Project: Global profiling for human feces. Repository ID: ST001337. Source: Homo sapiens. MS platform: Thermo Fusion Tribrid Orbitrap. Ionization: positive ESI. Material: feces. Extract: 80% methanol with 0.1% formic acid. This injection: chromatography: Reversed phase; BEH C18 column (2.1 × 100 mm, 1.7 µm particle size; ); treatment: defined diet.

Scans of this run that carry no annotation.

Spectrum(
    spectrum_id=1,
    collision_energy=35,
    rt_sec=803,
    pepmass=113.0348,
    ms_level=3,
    mz=[55.272, 89.172],
    intensity=[100, 94]
)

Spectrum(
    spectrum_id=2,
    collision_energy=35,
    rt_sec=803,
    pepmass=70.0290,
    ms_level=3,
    mz=[50.530, 50.546, 51.522, 53.071, 53.725, 53.749, 54.260, 59.271, 63.686, 66.396],
    intensity=[88, 100, 92, 92, 86, 87, 80, 87, 79, 97]
)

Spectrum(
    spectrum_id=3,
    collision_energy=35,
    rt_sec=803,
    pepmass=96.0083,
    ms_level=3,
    mz=[68.453, 91.215],
    intensity=[100, 95]
)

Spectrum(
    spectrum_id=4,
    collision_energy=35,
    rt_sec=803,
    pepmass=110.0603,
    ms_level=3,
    mz=[75.011, 99.857, 110.061],
    intensity=[35, 38, 100]
)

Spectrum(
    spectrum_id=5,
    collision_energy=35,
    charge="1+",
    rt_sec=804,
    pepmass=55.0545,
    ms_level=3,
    mz=[52.026, 52.597, 53.194],
    intensity=[86, 100, 96]
)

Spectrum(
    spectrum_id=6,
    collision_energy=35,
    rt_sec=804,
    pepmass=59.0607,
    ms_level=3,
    mz=[50.175, 52.544],
    intensity=[97, 100]
)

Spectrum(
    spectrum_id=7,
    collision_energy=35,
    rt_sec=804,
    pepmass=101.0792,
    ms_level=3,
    mz=[60.529, 61.055, 101.080],
    intensity=[94, 94, 100]
)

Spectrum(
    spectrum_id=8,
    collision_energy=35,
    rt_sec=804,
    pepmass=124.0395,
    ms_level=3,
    mz=[54.746, 78.034, 80.050, 96.044, 124.040],
    intensity=[7, 22, 43, 12, 100]
)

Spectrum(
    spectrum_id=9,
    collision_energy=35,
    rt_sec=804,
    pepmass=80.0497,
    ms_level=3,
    mz=[53.039, 80.050],
    intensity=[16, 100]
)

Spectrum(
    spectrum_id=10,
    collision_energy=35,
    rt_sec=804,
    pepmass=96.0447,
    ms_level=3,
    mz=[68.050, 70.341, 78.034, 88.898, 96.045],
    intensity=[8, 7, 19, 7, 100]
)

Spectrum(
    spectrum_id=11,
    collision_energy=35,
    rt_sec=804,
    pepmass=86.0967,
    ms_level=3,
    mz=[67.479, 67.564],
    intensity=[95, 100]
)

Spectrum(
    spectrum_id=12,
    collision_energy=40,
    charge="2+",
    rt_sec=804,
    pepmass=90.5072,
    mz=[56.965, 57.935, 72.081, 97.010, 97.927, 106.015, 115.965, 116.972, 133.975, 178.280],
    intensity=[14, 100, 82, 19, 14, 16, 58, 58, 24, 34]
)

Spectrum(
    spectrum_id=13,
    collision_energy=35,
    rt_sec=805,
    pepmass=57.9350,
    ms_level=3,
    mz=[50.925, 51.723, 51.785, 53.257, 55.602, 56.296],
    intensity=[89, 77, 89, 91, 70, 100]
)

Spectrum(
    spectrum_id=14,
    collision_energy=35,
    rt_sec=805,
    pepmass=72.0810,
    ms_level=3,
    mz=[55.975, 57.454, 58.738],
    intensity=[100, 90, 83]
)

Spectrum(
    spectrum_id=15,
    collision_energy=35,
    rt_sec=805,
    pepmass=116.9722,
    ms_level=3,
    mz=[57.935, 62.694],
    intensity=[100, 51]
)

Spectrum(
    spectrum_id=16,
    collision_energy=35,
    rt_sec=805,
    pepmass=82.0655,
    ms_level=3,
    mz=[54.743, 55.055, 66.468, 69.789, 69.973, 70.562, 71.791, 74.669, 77.977, 79.930],
    intensity=[50, 100, 55, 49, 54, 49, 50, 58, 53, 51]
)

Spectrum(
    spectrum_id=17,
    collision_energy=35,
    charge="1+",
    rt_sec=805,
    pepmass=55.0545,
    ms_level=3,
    mz=[51.539],
    intensity=[100]
)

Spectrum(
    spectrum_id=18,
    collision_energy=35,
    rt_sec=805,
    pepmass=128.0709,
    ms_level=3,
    mz=[51.251, 66.502, 93.796, 102.848],
    intensity=[100, 98, 83, 84]
)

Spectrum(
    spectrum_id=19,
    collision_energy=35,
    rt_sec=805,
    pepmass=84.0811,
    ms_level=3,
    mz=[53.733, 54.613, 64.454, 66.857, 73.079],
    intensity=[95, 94, 99, 100, 99]
)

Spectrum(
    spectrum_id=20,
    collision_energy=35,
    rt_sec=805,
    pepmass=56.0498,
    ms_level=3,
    mz=[50.253, 50.384, 51.062, 52.325, 53.012, 53.997],
    intensity=[88, 95, 100, 100, 88, 93]
)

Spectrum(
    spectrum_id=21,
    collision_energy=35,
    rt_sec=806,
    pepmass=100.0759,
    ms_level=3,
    mz=[56.050, 100.076],
    intensity=[35, 100]
)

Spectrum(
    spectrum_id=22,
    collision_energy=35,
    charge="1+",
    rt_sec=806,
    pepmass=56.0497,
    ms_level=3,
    mz=[56.050],
    intensity=[100]
)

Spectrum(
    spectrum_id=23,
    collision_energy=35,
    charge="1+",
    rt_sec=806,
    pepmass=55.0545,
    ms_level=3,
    mz=[51.320],
    intensity=[100]
)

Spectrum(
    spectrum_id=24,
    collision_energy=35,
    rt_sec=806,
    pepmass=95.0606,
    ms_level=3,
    mz=[54.034, 68.050, 95.061],
    intensity=[20, 15, 100]
)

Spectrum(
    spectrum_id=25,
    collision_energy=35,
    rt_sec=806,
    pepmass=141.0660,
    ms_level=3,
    mz=[52.910, 54.013, 56.029, 69.449],
    intensity=[83, 70, 100, 82]
)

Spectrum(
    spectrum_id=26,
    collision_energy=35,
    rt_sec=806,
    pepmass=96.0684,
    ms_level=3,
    mz=[68.050],
    intensity=[100]
)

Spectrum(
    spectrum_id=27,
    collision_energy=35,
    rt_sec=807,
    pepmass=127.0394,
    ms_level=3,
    mz=[58.613, 69.855, 76.904, 83.815, 84.818, 93.330, 93.958, 106.753, 114.654, 127.039],
    intensity=[19, 19, 19, 19, 20, 20, 20, 19, 21, 100]
)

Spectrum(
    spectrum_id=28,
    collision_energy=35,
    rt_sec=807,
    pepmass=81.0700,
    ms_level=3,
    mz=[51.061, 51.240, 51.249, 54.455, 60.252, 60.308, 64.078, 73.562, 77.805, 79.054],
    intensity=[100, 74, 72, 84, 80, 79, 75, 72, 73, 74]
)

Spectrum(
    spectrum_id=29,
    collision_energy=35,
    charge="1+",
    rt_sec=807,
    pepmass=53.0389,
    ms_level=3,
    mz=[51.487],
    intensity=[100]
)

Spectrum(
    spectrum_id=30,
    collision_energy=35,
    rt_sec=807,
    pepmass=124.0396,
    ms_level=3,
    mz=[78.034, 80.050, 96.045, 124.040],
    intensity=[36, 60, 13, 100]
)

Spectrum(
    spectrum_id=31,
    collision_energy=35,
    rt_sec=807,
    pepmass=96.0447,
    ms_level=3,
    mz=[75.707, 78.034, 84.006, 96.045],
    intensity=[9, 16, 8, 100]
)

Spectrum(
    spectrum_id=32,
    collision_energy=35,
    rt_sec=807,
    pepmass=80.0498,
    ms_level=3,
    mz=[53.039, 58.639, 78.055, 80.050],
    intensity=[13, 3, 3, 100]
)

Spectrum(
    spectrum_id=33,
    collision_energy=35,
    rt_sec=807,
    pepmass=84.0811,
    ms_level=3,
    mz=[55.055, 56.050, 58.439, 58.999, 82.066, 84.081],
    intensity=[6, 60, 4, 4, 5, 100]
)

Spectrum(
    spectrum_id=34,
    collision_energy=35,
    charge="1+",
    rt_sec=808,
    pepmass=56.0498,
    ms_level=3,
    mz=[51.411, 52.690, 53.039, 54.239],
    intensity=[100, 92, 78, 75]
)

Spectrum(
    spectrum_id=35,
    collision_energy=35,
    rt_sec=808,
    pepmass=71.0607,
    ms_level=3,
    mz=[52.268, 71.061],
    intensity=[49, 100]
)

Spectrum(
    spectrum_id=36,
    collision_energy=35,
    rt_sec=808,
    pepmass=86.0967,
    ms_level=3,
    mz=[62.666, 66.378],
    intensity=[96, 100]
)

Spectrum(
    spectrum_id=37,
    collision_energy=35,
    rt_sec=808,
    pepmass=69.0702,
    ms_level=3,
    mz=[50.100, 51.411, 52.250, 55.668, 56.432, 64.701, 66.695, 66.790, 67.380],
    intensity=[70, 76, 100, 76, 81, 72, 94, 73, 85]
)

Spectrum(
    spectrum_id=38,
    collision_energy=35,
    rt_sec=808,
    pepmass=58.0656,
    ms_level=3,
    mz=[50.789, 56.494],
    intensity=[78, 100]
)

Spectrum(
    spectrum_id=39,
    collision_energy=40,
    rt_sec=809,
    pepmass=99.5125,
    mz=[55.765, 57.045, 61.291, 80.250],
    intensity=[100, 86, 80, 94]
)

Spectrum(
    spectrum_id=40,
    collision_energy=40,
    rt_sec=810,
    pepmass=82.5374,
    mz=[67.043, 68.371],
    intensity=[100, 90]
)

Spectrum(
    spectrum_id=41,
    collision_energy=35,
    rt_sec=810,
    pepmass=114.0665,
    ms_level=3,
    mz=[51.086, 51.637, 54.061, 57.154, 60.142, 78.405, 78.416, 81.779, 99.707, 102.127],
    intensity=[94, 95, 100, 87, 98, 92, 97, 90, 89, 88]
)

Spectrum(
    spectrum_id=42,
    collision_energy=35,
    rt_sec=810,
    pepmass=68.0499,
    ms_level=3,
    mz=[50.530, 53.124, 54.849, 55.240, 55.533, 55.720, 59.425, 62.547, 64.062, 66.532],
    intensity=[83, 78, 84, 80, 91, 78, 81, 100, 82, 89]
)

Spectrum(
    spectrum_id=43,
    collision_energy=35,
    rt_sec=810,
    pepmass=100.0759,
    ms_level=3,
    mz=[56.050, 85.579, 100.076],
    intensity=[39, 14, 100]
)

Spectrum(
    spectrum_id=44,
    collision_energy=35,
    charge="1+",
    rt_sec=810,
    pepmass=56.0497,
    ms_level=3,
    mz=[50.774, 56.050],
    intensity=[65, 100]
)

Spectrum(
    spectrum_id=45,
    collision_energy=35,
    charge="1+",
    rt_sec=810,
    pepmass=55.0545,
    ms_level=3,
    mz=[50.088, 50.865, 51.262, 52.781],
    intensity=[98, 100, 86, 90]
)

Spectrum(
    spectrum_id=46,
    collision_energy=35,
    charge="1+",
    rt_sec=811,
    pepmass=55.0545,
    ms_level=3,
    mz=[50.875, 52.677],
    intensity=[97, 100]
)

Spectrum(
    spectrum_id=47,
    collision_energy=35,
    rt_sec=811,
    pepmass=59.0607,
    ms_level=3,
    mz=[50.437, 50.498, 51.269, 51.799, 54.438, 54.940, 55.274, 57.286],
    intensity=[80, 88, 93, 77, 74, 89, 81, 100]
)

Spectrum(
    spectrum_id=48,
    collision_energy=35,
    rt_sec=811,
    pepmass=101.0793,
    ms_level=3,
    mz=[51.732, 59.821, 64.152, 73.473, 79.041, 83.589, 83.706, 90.518, 93.394, 94.951],
    intensity=[100, 71, 74, 71, 64, 63, 63, 66, 73, 67]
)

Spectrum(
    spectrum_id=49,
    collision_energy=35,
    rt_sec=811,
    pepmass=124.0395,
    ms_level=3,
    mz=[78.034, 80.050, 96.044, 124.039],
    intensity=[21, 51, 9, 100]
)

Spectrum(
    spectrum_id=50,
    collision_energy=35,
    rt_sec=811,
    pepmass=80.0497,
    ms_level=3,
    mz=[53.039, 67.982, 80.050],
    intensity=[15, 4, 100]
)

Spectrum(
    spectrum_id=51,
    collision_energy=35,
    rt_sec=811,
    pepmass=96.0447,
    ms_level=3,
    mz=[63.537, 68.050, 78.034, 96.045],
    intensity=[7, 11, 13, 100]
)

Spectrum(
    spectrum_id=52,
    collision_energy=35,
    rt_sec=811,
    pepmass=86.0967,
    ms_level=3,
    mz=[85.673, 86.096],
    intensity=[36, 100]
)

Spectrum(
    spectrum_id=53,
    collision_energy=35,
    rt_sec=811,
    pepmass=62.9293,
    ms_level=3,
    mz=[51.498, 51.807, 52.400, 54.124, 56.500, 58.787, 60.121, 60.927, 62.929],
    intensity=[36, 31, 36, 33, 32, 32, 35, 34, 100]
)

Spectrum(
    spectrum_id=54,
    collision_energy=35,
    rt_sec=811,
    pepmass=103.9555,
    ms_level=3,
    mz=[51.055, 52.033, 53.017, 61.812, 62.214, 62.929, 64.189, 69.112, 75.499, 76.019],
    intensity=[58, 60, 58, 68, 59, 100, 62, 63, 58, 61]
)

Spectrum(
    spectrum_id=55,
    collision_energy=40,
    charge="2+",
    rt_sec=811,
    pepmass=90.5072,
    mz=[56.965, 57.935, 72.081, 74.938, 97.010, 106.015, 115.965, 116.972, 133.975, 178.279],
    intensity=[17, 100, 74, 17, 19, 20, 67, 55, 30, 23]
)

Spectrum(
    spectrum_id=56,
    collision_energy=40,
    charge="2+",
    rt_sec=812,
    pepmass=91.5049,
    mz=[59.931, 81.686, 89.002, 109.993, 115.685, 117.294, 117.960, 149.754, 151.577, 178.275],
    intensity=[100, 44, 48, 39, 39, 37, 83, 35, 36, 57]
)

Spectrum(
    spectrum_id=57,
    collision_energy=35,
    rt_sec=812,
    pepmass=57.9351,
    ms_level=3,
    mz=[50.152, 51.949, 53.476, 55.030, 55.182],
    intensity=[100, 94, 92, 98, 84]
)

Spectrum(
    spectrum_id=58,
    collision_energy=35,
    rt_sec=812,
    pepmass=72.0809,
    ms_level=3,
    mz=[56.017, 63.971],
    intensity=[90, 100]
)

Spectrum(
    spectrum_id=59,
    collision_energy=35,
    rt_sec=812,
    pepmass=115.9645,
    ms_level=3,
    mz=[74.938, 89.417, 90.753, 104.685],
    intensity=[100, 61, 57, 58]
)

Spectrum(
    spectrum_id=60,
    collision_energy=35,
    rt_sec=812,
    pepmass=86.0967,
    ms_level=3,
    mz=[51.323, 51.823, 59.858, 60.717, 64.478, 64.765, 70.047, 76.972, 78.087, 81.520],
    intensity=[88, 89, 99, 88, 90, 100, 86, 83, 83, 87]
)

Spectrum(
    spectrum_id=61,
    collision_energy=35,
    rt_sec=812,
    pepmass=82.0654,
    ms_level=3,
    mz=[52.615, 56.853, 59.459, 60.686, 70.606, 71.817, 74.647, 75.613, 78.908, 79.140],
    intensity=[81, 80, 83, 100, 88, 84, 83, 80, 82, 84]
)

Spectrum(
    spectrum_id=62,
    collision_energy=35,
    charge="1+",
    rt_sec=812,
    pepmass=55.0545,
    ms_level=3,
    mz=[55.195],
    intensity=[100]
)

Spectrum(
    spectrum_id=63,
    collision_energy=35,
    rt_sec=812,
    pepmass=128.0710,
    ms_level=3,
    mz=[91.091, 94.569],
    intensity=[100, 87]
)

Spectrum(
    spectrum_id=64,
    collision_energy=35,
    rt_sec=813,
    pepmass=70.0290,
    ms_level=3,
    mz=[51.825, 52.775, 55.459, 56.040, 58.338, 58.859, 59.585, 60.551, 61.717, 62.712],
    intensity=[83, 82, 83, 84, 81, 100, 82, 90, 85, 89]
)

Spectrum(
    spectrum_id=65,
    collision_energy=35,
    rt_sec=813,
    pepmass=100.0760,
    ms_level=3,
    mz=[54.607, 56.050, 56.057, 97.786, 100.076],
    intensity=[19, 36, 18, 20, 100]
)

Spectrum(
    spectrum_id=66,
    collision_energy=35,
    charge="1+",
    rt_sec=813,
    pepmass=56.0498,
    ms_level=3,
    mz=[56.050],
    intensity=[100]
)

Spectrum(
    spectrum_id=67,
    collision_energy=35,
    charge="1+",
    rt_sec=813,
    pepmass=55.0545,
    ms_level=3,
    mz=[51.282, 51.378, 51.404, 51.422, 52.369],
    intensity=[72, 79, 98, 100, 73]
)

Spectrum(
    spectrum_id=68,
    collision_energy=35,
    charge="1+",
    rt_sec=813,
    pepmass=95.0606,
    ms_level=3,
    mz=[52.286, 54.034, 58.308, 62.806, 68.050, 95.061],
    intensity=[12, 22, 11, 13, 24, 100]
)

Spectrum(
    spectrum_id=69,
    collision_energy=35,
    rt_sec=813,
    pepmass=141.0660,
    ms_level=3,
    mz=[95.062, 96.069],
    intensity=[98, 100]
)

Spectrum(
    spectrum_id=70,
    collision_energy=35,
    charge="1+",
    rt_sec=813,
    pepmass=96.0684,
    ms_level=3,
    mz=[54.034, 55.042, 63.578, 68.050, 83.518, 96.068],
    intensity=[78, 48, 46, 100, 45, 70]
)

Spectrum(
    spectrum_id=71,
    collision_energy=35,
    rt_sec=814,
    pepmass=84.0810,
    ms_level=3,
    mz=[50.651, 52.114, 54.431, 54.898, 60.423, 60.989, 63.010, 66.141, 66.794, 71.270],
    intensity=[80, 73, 77, 79, 75, 100, 76, 83, 75, 79]
)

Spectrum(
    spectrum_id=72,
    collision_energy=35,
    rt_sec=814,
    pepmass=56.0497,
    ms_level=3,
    mz=[50.272, 50.798, 52.072, 52.923, 54.377],
    intensity=[100, 70, 77, 76, 72]
)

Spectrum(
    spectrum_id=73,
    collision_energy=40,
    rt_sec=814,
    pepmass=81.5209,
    mz=[53.039, 56.965, 79.054],
    intensity=[24, 100, 25]
)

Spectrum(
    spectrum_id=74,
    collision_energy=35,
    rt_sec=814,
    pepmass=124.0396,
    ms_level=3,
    mz=[78.034, 80.050, 83.061, 96.045, 124.039],
    intensity=[32, 54, 12, 11, 100]
)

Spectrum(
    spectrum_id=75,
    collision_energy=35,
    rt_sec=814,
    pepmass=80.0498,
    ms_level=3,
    mz=[51.826, 53.039, 65.546, 80.050],
    intensity=[4, 16, 4, 100]
)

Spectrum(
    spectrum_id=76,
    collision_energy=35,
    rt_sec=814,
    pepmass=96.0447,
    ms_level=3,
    mz=[68.050, 78.034, 96.045],
    intensity=[10, 19, 100]
)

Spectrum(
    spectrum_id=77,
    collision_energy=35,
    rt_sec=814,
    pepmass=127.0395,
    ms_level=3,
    mz=[66.710, 103.445, 127.039],
    intensity=[27, 29, 100]
)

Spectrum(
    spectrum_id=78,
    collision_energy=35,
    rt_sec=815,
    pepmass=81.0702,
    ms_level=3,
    mz=[50.623, 53.039, 55.778, 60.171, 65.151, 66.341, 69.043, 76.278, 77.275, 77.964],
    intensity=[87, 89, 83, 88, 93, 84, 85, 96, 94, 100]
)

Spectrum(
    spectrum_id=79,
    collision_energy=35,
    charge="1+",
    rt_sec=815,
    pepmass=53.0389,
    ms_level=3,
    mz=[50.056, 51.451],
    intensity=[100, 92]
)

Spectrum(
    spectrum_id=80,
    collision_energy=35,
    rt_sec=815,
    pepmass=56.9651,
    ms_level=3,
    mz=[51.046, 51.468, 51.807, 53.301, 53.369, 53.782, 54.084, 54.356, 56.965],
    intensity=[78, 78, 91, 96, 95, 100, 79, 85, 85]
)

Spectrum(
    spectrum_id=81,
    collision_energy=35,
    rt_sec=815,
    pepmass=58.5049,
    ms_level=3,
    mz=[50.029, 52.160, 56.495],
    intensity=[100, 100, 84]
)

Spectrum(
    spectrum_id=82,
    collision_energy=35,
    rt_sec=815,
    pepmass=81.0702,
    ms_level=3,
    mz=[50.834, 59.601, 60.022, 61.237, 65.136, 65.933, 68.064, 69.522, 70.470, 74.267],
    intensity=[97, 96, 81, 100, 86, 95, 80, 87, 81, 84]
)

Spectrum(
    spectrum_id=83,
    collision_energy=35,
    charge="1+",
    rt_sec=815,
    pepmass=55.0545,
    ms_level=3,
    mz=[50.357, 50.371, 51.258, 51.347, 51.715],
    intensity=[77, 78, 89, 100, 73]
)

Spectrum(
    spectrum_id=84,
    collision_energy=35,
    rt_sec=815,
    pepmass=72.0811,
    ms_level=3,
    mz=[55.055, 57.058, 70.066, 72.081],
    intensity=[25, 38, 22, 100]
)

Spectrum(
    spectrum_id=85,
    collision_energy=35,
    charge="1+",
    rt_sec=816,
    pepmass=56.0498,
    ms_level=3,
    mz=[50.103, 50.814, 52.721, 56.050],
    intensity=[32, 38, 41, 100]
)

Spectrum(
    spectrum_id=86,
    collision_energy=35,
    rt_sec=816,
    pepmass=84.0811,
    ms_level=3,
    mz=[55.055, 56.050, 69.057, 82.066, 84.081],
    intensity=[9, 48, 4, 5, 100]
)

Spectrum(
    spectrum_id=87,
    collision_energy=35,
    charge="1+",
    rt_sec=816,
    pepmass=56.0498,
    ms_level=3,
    mz=[50.143, 50.394, 51.007, 51.840, 52.311, 52.805, 54.253, 54.512],
    intensity=[79, 94, 71, 100, 90, 88, 82, 76]
)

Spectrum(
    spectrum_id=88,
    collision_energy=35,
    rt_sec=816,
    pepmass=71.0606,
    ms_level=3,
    mz=[56.037, 71.061],
    intensity=[36, 100]
)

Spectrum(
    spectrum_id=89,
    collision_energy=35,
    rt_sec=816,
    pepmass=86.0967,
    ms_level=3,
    mz=[51.814, 52.708, 55.995, 59.119, 69.061, 70.899, 78.564, 82.244, 84.089, 84.546],
    intensity=[98, 93, 92, 89, 99, 89, 91, 91, 97, 100]
)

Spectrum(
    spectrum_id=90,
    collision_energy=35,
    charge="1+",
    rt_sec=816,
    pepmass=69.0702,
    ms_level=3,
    mz=[64.781],
    intensity=[100]
)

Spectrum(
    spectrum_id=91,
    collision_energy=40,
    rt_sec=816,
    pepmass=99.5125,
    mz=[54.397, 63.642, 73.578],
    intensity=[100, 90, 90]
)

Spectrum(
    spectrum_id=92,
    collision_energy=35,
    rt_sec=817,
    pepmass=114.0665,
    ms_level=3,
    mz=[59.300, 63.964, 70.086, 93.418],
    intensity=[100, 88, 92, 100]
)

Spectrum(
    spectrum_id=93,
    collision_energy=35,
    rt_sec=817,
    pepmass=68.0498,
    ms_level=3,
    mz=[54.016, 54.052, 54.269, 55.274, 55.942, 57.518, 63.455, 64.836, 65.947, 66.329],
    intensity=[78, 90, 100, 79, 87, 79, 78, 92, 87, 94]
)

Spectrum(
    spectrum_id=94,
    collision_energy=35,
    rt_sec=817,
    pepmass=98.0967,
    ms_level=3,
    mz=[70.065, 98.097],
    intensity=[40, 100]
)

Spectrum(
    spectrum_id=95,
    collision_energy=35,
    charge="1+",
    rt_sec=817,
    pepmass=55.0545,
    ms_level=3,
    mz=[50.551, 51.559, 51.772, 52.904, 53.219],
    intensity=[83, 100, 79, 92, 78]
)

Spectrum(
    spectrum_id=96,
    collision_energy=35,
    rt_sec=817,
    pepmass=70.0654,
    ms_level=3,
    mz=[57.197, 62.047],
    intensity=[99, 100]
)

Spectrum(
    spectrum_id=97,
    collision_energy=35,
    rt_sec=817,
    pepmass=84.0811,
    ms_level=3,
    mz=[55.055, 56.050, 67.054, 82.066, 84.081],
    intensity=[7, 60, 5, 4, 100]
)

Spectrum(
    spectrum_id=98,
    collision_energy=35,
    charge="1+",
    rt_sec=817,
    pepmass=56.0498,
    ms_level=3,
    mz=[51.442],
    intensity=[100]
)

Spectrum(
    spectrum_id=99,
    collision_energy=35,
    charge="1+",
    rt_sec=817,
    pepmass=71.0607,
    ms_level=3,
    mz=[50.062, 71.061],
    intensity=[30, 100]
)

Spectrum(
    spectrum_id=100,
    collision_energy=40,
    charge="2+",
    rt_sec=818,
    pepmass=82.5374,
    mz=[118.664, 157.031],
    intensity=[100, 91]
)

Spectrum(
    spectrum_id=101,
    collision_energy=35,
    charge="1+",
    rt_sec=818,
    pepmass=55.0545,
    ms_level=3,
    mz=[50.722, 52.996],
    intensity=[89, 100]
)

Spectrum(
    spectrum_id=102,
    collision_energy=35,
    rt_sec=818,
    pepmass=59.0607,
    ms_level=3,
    mz=[50.947, 53.199, 53.535, 53.882, 54.355, 56.391, 56.486, 56.697],
    intensity=[81, 79, 87, 98, 86, 88, 100, 89]
)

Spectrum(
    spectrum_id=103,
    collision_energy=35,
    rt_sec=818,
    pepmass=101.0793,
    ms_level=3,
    mz=[50.806, 51.342, 55.381, 58.524, 70.937, 76.046, 81.981, 86.853, 94.746, 98.697],
    intensity=[98, 94, 87, 85, 90, 95, 86, 100, 89, 87]
)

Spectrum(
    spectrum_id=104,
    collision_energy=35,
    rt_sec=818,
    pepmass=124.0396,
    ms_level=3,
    mz=[56.702, 78.034, 80.049, 96.045, 124.039],
    intensity=[8, 30, 46, 13, 100]
)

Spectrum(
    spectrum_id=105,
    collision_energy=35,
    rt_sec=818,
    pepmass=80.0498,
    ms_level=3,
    mz=[53.039, 66.215, 80.050],
    intensity=[15, 4, 100]
)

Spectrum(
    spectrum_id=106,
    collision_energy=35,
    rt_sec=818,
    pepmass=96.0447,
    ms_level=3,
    mz=[68.049, 78.034, 96.045],
    intensity=[11, 22, 100]
)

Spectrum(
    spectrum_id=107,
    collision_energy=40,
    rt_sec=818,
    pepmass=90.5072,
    mz=[56.965, 57.935, 60.054, 72.081],
    intensity=[10, 100, 8, 49]
)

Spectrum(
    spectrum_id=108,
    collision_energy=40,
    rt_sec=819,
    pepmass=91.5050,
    mz=[56.918, 59.931, 76.933],
    intensity=[32, 100, 40]
)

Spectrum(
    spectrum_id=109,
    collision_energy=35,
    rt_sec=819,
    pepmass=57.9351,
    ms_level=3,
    mz=[50.774, 51.987, 53.972, 55.333, 57.936],
    intensity=[95, 86, 85, 96, 100]
)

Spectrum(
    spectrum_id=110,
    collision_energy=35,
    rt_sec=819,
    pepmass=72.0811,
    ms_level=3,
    mz=[52.659, 54.180, 56.740, 57.107, 57.482, 58.376, 62.629, 63.384, 66.868, 67.594],
    intensity=[74, 75, 82, 86, 73, 83, 100, 74, 81, 83]
)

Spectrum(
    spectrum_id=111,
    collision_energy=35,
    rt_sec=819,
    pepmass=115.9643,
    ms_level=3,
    mz=[61.262, 64.382, 99.997],
    intensity=[100, 86, 94]
)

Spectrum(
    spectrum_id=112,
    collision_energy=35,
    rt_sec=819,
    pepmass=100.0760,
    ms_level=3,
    mz=[56.050, 77.207, 100.076],
    intensity=[34, 17, 100]
)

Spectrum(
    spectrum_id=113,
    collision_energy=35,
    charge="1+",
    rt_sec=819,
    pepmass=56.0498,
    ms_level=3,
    mz=[56.050],
    intensity=[100]
)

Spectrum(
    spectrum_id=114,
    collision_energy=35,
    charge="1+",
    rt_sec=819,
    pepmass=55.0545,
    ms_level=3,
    mz=[53.114],
    intensity=[100]
)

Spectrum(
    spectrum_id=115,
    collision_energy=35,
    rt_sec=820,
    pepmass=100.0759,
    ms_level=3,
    mz=[56.050, 100.075],
    intensity=[54, 100]
)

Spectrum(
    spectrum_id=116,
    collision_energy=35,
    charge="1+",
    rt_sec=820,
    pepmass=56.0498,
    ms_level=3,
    mz=[56.050],
    intensity=[100]
)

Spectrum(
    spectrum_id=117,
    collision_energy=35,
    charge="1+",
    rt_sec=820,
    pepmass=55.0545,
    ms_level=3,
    mz=[51.924, 52.840],
    intensity=[100, 90]
)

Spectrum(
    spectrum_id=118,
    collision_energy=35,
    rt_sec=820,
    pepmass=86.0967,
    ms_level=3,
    mz=[50.197, 54.295, 55.361, 57.618, 57.625, 58.501, 60.110, 67.507, 72.598, 77.312],
    intensity=[83, 85, 83, 91, 84, 92, 89, 99, 96, 100]
)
